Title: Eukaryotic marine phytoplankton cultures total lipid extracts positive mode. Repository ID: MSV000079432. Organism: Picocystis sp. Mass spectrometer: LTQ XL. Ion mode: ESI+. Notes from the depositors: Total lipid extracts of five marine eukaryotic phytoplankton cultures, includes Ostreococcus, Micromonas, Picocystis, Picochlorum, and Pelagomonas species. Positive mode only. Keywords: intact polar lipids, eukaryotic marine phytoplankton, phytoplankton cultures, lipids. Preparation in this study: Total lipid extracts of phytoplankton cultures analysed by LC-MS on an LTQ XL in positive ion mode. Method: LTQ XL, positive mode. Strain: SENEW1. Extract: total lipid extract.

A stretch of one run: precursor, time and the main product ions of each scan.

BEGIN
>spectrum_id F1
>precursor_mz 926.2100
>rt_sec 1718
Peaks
305.194 | 3
335.252 | 53
336.301 | 9
337.262 | 9
473.308 | 5
491.329 | 13
492.410 | 4
509.363 | 3
565.373 | 23
566.390 | 7
583.435 | 100
584.431 | 29
585.427 | 2
646.241 | 5
647.258 | 3
709.297 | 3
727.266 | 16
728.362 | 7
744.613 | 4
745.251 | 6
END

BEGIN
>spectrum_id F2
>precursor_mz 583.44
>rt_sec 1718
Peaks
209.159 | 5
213.163 | 5
229.179 | 5
231.258 | 8
279.230 | 4
281.249 | 4
335.208 | 14
337.195 | 12
351.281 | 6
353.374 | 8
355.315 | 5
389.206 | 4
407.304 | 9
433.381 | 4
445.319 | 5
455.377 | 5
473.286 | 28
474.437 | 7
491.302 | 76
492.383 | 23
499.454 | 5
509.384 | 21
510.360 | 5
513.451 | 7
547.345 | 7
548.398 | 4
565.365 | 100
566.405 | 26
END

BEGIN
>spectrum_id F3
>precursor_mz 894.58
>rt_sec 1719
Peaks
526.323 | 7
582.419 | 4
590.097 | 6
608.481 | 10
613.336 | 18
614.203 | 31
615.237 | 31
616.323 | 11
617.193 | 3
687.393 | 5
689.738 | 4
709.520 | 21
710.560 | 17
711.594 | 17
745.079 | 6
755.108 | 3
813.341 | 3
833.479 | 100
834.511 | 53
835.496 | 51
836.661 | 14
850.244 | 5
860.722 | 5
870.871 | 4
874.622 | 13
875.708 | 13
876.980 | 9
878.396 | 3
END

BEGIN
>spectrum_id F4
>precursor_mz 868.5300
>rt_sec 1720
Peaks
500.343 | 18
539.246 | 6
590.583 | 14
593.318 | 9
601.522 | 7
603.622 | 9
609.657 | 8
643.316 | 20
675.231 | 100
683.548 | 11
712.003 | 18
728.969 | 11
773.112 | 7
807.420 | 41
808.499 | 13
821.554 | 9
822.761 | 13
824.548 | 8
835.088 | 12
836.547 | 7
837.332 | 11
842.291 | 6
848.408 | 8
849.728 | 23
850.698 | 10
851.768 | 18
857.619 | 14
866.634 | 47
END

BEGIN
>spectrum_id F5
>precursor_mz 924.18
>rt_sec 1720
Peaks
305.258 | 3
333.267 | 2
335.196 | 50
337.342 | 8
473.443 | 5
491.392 | 14
509.425 | 4
565.351 | 24
581.375 | 2
583.393 | 100
644.251 | 3
645.289 | 3
646.308 | 9
647.399 | 3
709.406 | 2
727.326 | 16
745.045 | 5
END

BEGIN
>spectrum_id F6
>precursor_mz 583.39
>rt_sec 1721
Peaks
213.136 | 6
229.131 | 9
231.172 | 8
241.184 | 5
279.262 | 5
305.150 | 6
323.352 | 5
333.229 | 7
335.265 | 24
337.322 | 10
339.188 | 5
341.295 | 6
359.323 | 5
379.311 | 5
421.454 | 6
431.328 | 5
455.455 | 6
471.198 | 5
473.334 | 29
485.289 | 6
487.337 | 5
491.402 | 78
499.427 | 8
509.418 | 23
527.493 | 5
541.357 | 7
547.480 | 10
565.434 | 100
END

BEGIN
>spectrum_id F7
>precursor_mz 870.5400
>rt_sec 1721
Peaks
500.340 | 5
502.227 | 17
533.256 | 4
551.178 | 4
590.478 | 21
591.430 | 7
593.318 | 7
608.467 | 34
609.546 | 5
675.228 | 100
676.329 | 43
708.300 | 5
714.326 | 4
722.080 | 10
729.111 | 4
730.809 | 7
731.783 | 7
741.157 | 5
776.891 | 17
809.619 | 11
826.950 | 4
833.706 | 6
836.890 | 8
837.785 | 5
851.640 | 19
852.311 | 10
853.836 | 12
861.982 | 4
END

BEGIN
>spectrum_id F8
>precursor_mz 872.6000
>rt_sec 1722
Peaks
297.083 | 11
502.329 | 73
504.235 | 38
520.481 | 13
534.317 | 14
587.556 | 13
590.559 | 45
591.456 | 37
592.497 | 13
608.303 | 57
609.480 | 19
610.427 | 12
611.351 | 15
676.098 | 12
677.184 | 100
678.238 | 30
710.426 | 10
731.400 | 16
732.660 | 26
733.552 | 19
810.304 | 14
832.187 | 13
835.507 | 22
837.716 | 19
838.766 | 15
846.233 | 14
848.525 | 16
855.138 | 14
END

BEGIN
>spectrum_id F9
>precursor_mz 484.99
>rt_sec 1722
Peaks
232.062 | 6
246.826 | 5
283.230 | 6
313.250 | 34
343.881 | 11
352.017 | 9
382.110 | 6
387.857 | 8
397.173 | 6
402.275 | 17
406.187 | 5
411.074 | 15
424.089 | 11
429.008 | 27
439.194 | 11
440.130 | 15
448.026 | 12
449.366 | 38
452.452 | 6
453.135 | 10
458.305 | 7
465.688 | 24
466.452 | 26
467.189 | 100
469.453 | 17
470.379 | 17
471.048 | 6
476.416 | 11
END

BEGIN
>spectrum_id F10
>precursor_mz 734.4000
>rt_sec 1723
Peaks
561.352 | 30
593.375 | 100
594.379 | 6
702.245 | 51
703.339 | 3
715.276 | 6
716.267 | 6
END

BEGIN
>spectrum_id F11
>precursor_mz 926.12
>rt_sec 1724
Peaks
305.204 | 5
333.091 | 2
335.243 | 54
336.252 | 11
337.250 | 8
473.377 | 4
491.315 | 13
492.413 | 4
509.373 | 3
565.391 | 22
566.411 | 8
583.409 | 100
584.387 | 33
585.361 | 7
646.307 | 8
647.370 | 4
709.374 | 2
727.333 | 17
728.334 | 5
743.943 | 2
745.214 | 8
END

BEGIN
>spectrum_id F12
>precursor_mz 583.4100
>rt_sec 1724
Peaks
213.140 | 5
229.070 | 8
231.217 | 8
279.050 | 6
295.218 | 6
311.362 | 6
323.297 | 5
335.265 | 28
337.206 | 12
351.302 | 6
367.299 | 5
379.229 | 5
392.370 | 5
435.253 | 5
463.361 | 4
473.418 | 25
474.362 | 8
491.329 | 88
492.472 | 22
499.352 | 4
509.468 | 21
510.345 | 5
513.454 | 8
527.375 | 5
541.439 | 5
547.431 | 6
565.390 | 100
566.339 | 28
END

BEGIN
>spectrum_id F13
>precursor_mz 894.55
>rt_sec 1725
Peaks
524.171 | 4
526.373 | 4
590.519 | 3
608.418 | 5
613.141 | 7
614.196 | 24
615.254 | 19
616.392 | 10
689.708 | 2
709.532 | 20
710.573 | 12
711.648 | 8
712.616 | 2
832.401 | 3
833.478 | 100
834.467 | 54
835.475 | 32
836.645 | 6
861.531 | 3
874.549 | 4
875.407 | 8
876.384 | 2
878.046 | 2
END

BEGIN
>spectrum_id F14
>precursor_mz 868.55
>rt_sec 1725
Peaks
500.319 | 27
501.599 | 8
527.388 | 8
580.458 | 8
590.535 | 24
591.565 | 12
608.455 | 30
626.513 | 10
675.211 | 100
684.589 | 17
685.682 | 9
688.393 | 9
728.823 | 27
750.512 | 6
788.501 | 8
807.374 | 46
808.471 | 27
822.683 | 10
825.444 | 7
833.147 | 10
837.265 | 12
843.603 | 6
848.571 | 9
849.544 | 9
850.584 | 13
851.637 | 15
859.375 | 17
866.678 | 16
END

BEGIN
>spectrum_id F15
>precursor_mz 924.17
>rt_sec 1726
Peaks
305.275 | 4
333.293 | 2
335.274 | 50
337.209 | 8
473.386 | 4
491.433 | 15
509.399 | 3
565.376 | 23
581.434 | 3
583.360 | 100
644.200 | 3
645.360 | 4
646.324 | 14
647.406 | 4
709.413 | 2
727.250 | 16
744.352 | 3
745.286 | 3
END

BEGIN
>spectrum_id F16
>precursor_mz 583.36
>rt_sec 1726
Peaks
173.112 | 4
211.143 | 5
215.172 | 3
228.969 | 5
231.178 | 4
263.152 | 5
279.269 | 4
305.247 | 3
335.266 | 14
337.240 | 9
375.298 | 4
381.228 | 5
393.190 | 5
395.351 | 3
407.462 | 4
421.283 | 6
429.446 | 5
431.392 | 4
455.458 | 5
457.373 | 3
459.347 | 3
473.438 | 25
491.355 | 69
509.395 | 20
513.334 | 3
527.396 | 3
547.282 | 3
565.403 | 100
END

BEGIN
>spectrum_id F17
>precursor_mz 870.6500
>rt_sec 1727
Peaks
443.041 | 2
500.315 | 14
502.270 | 19
503.273 | 6
520.237 | 3
531.079 | 3
580.396 | 3
590.384 | 14
591.322 | 11
608.484 | 21
609.414 | 5
610.371 | 4
618.645 | 2
675.197 | 100
676.324 | 42
677.382 | 14
684.783 | 2
687.436 | 4
721.277 | 5
729.742 | 5
796.064 | 4
809.684 | 4
823.560 | 3
836.933 | 4
838.479 | 2
839.157 | 4
851.445 | 4
855.142 | 3
END

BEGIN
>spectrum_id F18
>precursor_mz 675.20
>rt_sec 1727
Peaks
499.134 | 2
616.730 | 3
631.483 | 2
643.185 | 54
644.204 | 100
645.301 | 78
646.275 | 23
657.224 | 60
658.253 | 39
END

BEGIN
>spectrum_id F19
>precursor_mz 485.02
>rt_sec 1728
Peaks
209.007 | 6
261.014 | 5
313.129 | 15
314.272 | 18
316.124 | 5
358.312 | 5
374.158 | 6
387.380 | 4
401.334 | 4
402.228 | 9
403.128 | 6
412.939 | 9
424.659 | 8
425.363 | 6
429.970 | 5
439.455 | 14
441.078 | 4
443.497 | 11
447.837 | 12
449.277 | 59
453.361 | 24
454.352 | 4
466.295 | 34
467.225 | 100
468.178 | 4
469.210 | 20
470.274 | 24
471.206 | 8
END

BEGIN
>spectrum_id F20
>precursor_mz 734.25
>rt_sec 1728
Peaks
561.316 | 29
593.385 | 100
702.241 | 49
715.292 | 13
716.313 | 3
END

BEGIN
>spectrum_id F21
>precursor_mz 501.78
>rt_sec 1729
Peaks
169.113 | 9
195.057 | 19
296.193 | 9
303.216 | 11
307.187 | 9
311.363 | 13
361.106 | 13
366.355 | 11
385.866 | 10
396.185 | 14
419.354 | 31
428.224 | 31
430.062 | 10
446.134 | 13
454.299 | 12
455.351 | 14
457.669 | 11
460.013 | 19
466.829 | 22
469.395 | 16
470.509 | 24
472.981 | 22
474.281 | 32
475.174 | 14
483.276 | 32
484.102 | 100
486.127 | 44
487.070 | 17
END

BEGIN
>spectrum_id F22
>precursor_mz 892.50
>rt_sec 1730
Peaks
590.480 | 2
608.574 | 3
613.232 | 41
614.307 | 15
615.235 | 3
707.550 | 23
708.569 | 11
709.580 | 27
710.611 | 9
831.484 | 100
832.521 | 59
833.505 | 78
834.548 | 25
860.418 | 2
872.571 | 3
873.482 | 3
874.572 | 7
END

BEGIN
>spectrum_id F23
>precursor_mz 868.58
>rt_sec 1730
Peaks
359.394 | 8
367.428 | 6
444.421 | 6
500.336 | 34
526.336 | 10
545.110 | 6
589.891 | 20
590.581 | 18
605.638 | 5
608.442 | 44
643.438 | 8
675.281 | 100
683.424 | 7
684.632 | 8
727.925 | 9
778.399 | 5
807.383 | 38
808.444 | 36
809.577 | 10
810.181 | 7
814.168 | 7
822.608 | 10
837.102 | 7
849.655 | 8
850.448 | 7
853.478 | 5
854.101 | 6
866.792 | 6
END

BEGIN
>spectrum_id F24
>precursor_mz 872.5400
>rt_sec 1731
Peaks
493.404 | 12
502.354 | 100
503.433 | 20
504.310 | 22
575.351 | 11
590.329 | 48
591.501 | 10
592.362 | 14
593.998 | 18
598.582 | 14
601.308 | 12
608.458 | 95
609.533 | 39
610.806 | 15
660.418 | 11
676.200 | 13
677.271 | 81
678.259 | 30
687.626 | 13
833.205 | 15
837.462 | 11
839.088 | 11
840.252 | 15
852.227 | 13
853.385 | 25
854.619 | 23
855.633 | 20
872.548 | 45
END

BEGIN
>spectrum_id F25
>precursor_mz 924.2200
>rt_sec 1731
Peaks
305.250 | 4
333.187 | 3
335.251 | 54
337.329 | 8
473.376 | 5
491.483 | 13
509.290 | 3
565.472 | 25
581.376 | 7
582.504 | 4
583.407 | 100
643.219 | 2
644.276 | 5
645.223 | 6
646.281 | 28
647.345 | 8
651.360 | 4
727.266 | 18
744.315 | 2
745.241 | 4
866.574 | 2
878.469 | 3
905.309 | 4
907.521 | 2
END

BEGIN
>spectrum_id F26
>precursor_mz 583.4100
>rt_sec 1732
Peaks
213.210 | 5
223.172 | 5
229.168 | 10
231.254 | 7
237.221 | 5
243.268 | 5
299.097 | 7
303.058 | 5
305.195 | 7
309.261 | 5
335.297 | 22
337.219 | 12
375.362 | 5
379.206 | 5
381.396 | 5
389.188 | 5
395.212 | 5
413.335 | 8
417.393 | 5
429.334 | 8
431.231 | 5
455.478 | 6
469.430 | 6
473.432 | 28
491.413 | 100
509.426 | 18
527.442 | 11
565.392 | 85
END

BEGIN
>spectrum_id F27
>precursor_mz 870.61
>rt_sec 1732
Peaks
401.921 | 4
500.351 | 28
501.430 | 7
502.261 | 9
533.360 | 3
590.313 | 27
591.256 | 7
601.441 | 4
608.360 | 36
609.447 | 7
613.303 | 3
651.869 | 6
659.111 | 3
675.190 | 100
676.191 | 29
679.834 | 3
685.408 | 5
730.449 | 2
742.978 | 3
809.453 | 3
822.455 | 6
834.369 | 3
836.902 | 4
846.165 | 4
851.321 | 4
857.342 | 13
860.591 | 3
868.486 | 9
END

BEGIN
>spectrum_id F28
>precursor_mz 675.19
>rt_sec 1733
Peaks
557.160 | 17
567.870 | 15
613.346 | 7
616.412 | 7
643.655 | 100
644.500 | 59
645.406 | 54
646.198 | 9
657.308 | 73
658.180 | 72
658.847 | 2
END

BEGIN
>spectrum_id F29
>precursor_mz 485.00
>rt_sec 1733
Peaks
193.069 | 5
251.129 | 7
264.218 | 8
302.229 | 4
313.201 | 22
356.388 | 8
358.124 | 4
384.463 | 4
402.469 | 4
403.266 | 6
410.141 | 12
417.982 | 6
424.063 | 23
425.298 | 13
440.230 | 7
440.941 | 5
449.124 | 67
452.217 | 6
452.974 | 9
453.881 | 10
456.214 | 7
457.030 | 13
458.082 | 13
466.292 | 55
467.209 | 100
468.027 | 4
470.065 | 8
471.507 | 8
END

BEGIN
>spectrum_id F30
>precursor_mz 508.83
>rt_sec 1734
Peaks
176.992 | 13
194.923 | 76
196.003 | 3
269.092 | 4
313.284 | 13
314.334 | 4
353.240 | 14
354.313 | 4
415.218 | 61
416.199 | 19
417.269 | 3
426.233 | 4
433.311 | 5
489.214 | 100
490.235 | 31
491.262 | 6
END
